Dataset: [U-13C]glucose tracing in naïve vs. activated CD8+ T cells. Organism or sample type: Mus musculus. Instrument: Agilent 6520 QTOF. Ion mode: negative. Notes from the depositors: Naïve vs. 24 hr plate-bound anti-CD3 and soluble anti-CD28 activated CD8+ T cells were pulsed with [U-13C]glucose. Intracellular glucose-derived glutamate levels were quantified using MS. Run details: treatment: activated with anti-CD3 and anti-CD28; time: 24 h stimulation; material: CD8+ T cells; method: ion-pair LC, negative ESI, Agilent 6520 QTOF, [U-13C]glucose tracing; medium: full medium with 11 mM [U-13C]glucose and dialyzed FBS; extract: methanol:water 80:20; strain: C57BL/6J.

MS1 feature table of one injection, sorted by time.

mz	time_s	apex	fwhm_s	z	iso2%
522.283	310	1.2e3	2	1	-
526.252	310	3.3e3	1	-	-
524.248	310	4.8e3	1	-	-
133.011	312	1.5e3	1	-	-
245.092	312	1.2e3	2	-	-
243.062	313	3.3e3	5	-	-
327.023	313	1.9e3	5	-	-
245.089	313	1.8e3	2	-	-
427.016	313	1.3e3	4	-	-
327.021	314	1.9e3	3	-	-
138.970	314	1.3e3	4	-	-
271.056	314	3.8e3	5	-	-
152.029	314	2.2e3	4	-	-
153.031	314	1.4e3	4	-	-
214.048	314	1.3e3	4	-	-
114.020	315	2.4e3	2	-	-
115.020	316	1.8e3	15	-	-
226.985	316	1.5e3	2	-	-
168.066	316	3.6e3	2	-	-
133.013	317	2.0e3	15	-	-
291.192	317	1.6e3	2	-	-
114.990	318	1.4e3	6	-	-
198.071	318	2.7e3	2	-	-
203.081	318	4.4e3	2	-	-
114.016	319	3.0e3	8	-	-
112.012	319	2.5e3	9	-	-
204.036	319	1.7e3	7	-	-
263.081	320	1.4e3	4	-	-
226.984	320	1.9e3	4	-	-
136.862	322	1.4e3	22	-	-
132.868	322	3.3e3	20	-	-
957.993	323	4.0e3	2	1	-
134.866	323	3.4e3	20	-	-
133.016	323	1.2e3	3	-	-
175.016	323	1.7e3	10	-	-
650.342	323	1.2e3	3	1	73
648.331	324	1.4e3	3	1	-
239.060	325	1.4e3	2	-	-
646.313	325	1.2e3	2	-	-
624.327	326	2.3e3	2	-	-
621.300	326	1.6e3	2	-	-
957.994	326	3.5e3	2	1	-
164.072	326	2.4e3	2	-	-
164.837	329	2.2e3	6	-	-
130.087	329	1.4e3	2	-	-
111.016	329	1.3e3	5	-	-
155.010	329	2.1e3	4	-	-
612.363	329	2.1e3	3	-	-
619.290	330	4.4e3	2	-	-
618.384	330	4.1e3	3	-	-
614.370	330	4.1e3	3	-	-
601.328	330	3.2e3	1	-	-
615.373	330	2.9e3	3	-	-
613.367	330	2.4e3	2	-	-
620.387	330	1.8e3	2	-	-
611.359	330	1.8e3	2	-	-
460.175	330	4.7e3	2	1	-
619.374	330	1.8e3	1	-	-
610.356	330	1.3e3	4	-	-
676.267	330	1.2e3	3	-	-
462.180	330	3.3e3	2	1	-
1033.988	330	1.5e3	5	1	-
464.191	330	1.3e3	3	-	-
957.970	330	3.7e3	5	-	-
172.843	330	1.6e3	10	-	-
272.089	331	2.1e3	2	-	-
174.840	331	1.4e3	10	-	-
308.072	332	2.2e3	2	-	-
310.074	332	1.6e3	2	-	-
273.097	332	1.5e3	2	-	-
134.047	332	1.7e3	4	-	-
574.312	333	4.2e3	2	1	-
586.351	333	3.8e3	2	1	-
588.359	333	3.5e3	2	1	-
584.345	333	2.4e3	2	-	-
585.347	333	1.6e3	2	-	-
590.366	333	1.5e3	2	-	-
571.298	333	1.2e3	2	1	-
201.803	334	1.7e3	6	-	-
163.020	334	1.5e3	2	-	-
957.995	335	3.8e3	5	1	-
416.664	338	1.2e3	3	-	-
266.799	338	1.3e3	8	-	-
340.730	339	1.4e3	4	-	-
1119.006	339	1.3e3	3	-	-
788.315	340	2.0e3	8	-	-
114.894	340	1.8e3	8	-	-
1120.010	340	1.4e3	5	-	-
1226.918	340	1.6e3	5	-	-
822.278	340	1.6e3	6	1	-
936.175	340	1.5e3	6	-	-
188.828	340	1.5e3	8	-	-
970.144	340	1.4e3	7	-	-
745.339	340	1.6e3	6	-	-
1190.947	340	1.4e3	5	-	-
1150.983	340	1.3e3	5	-	-
338.695	341	4.5e3	7	-	-
926.181	341	3.3e3	6	1	-
820.275	341	3.1e3	6	-	-
1080.047	341	2.0e3	5	1	-
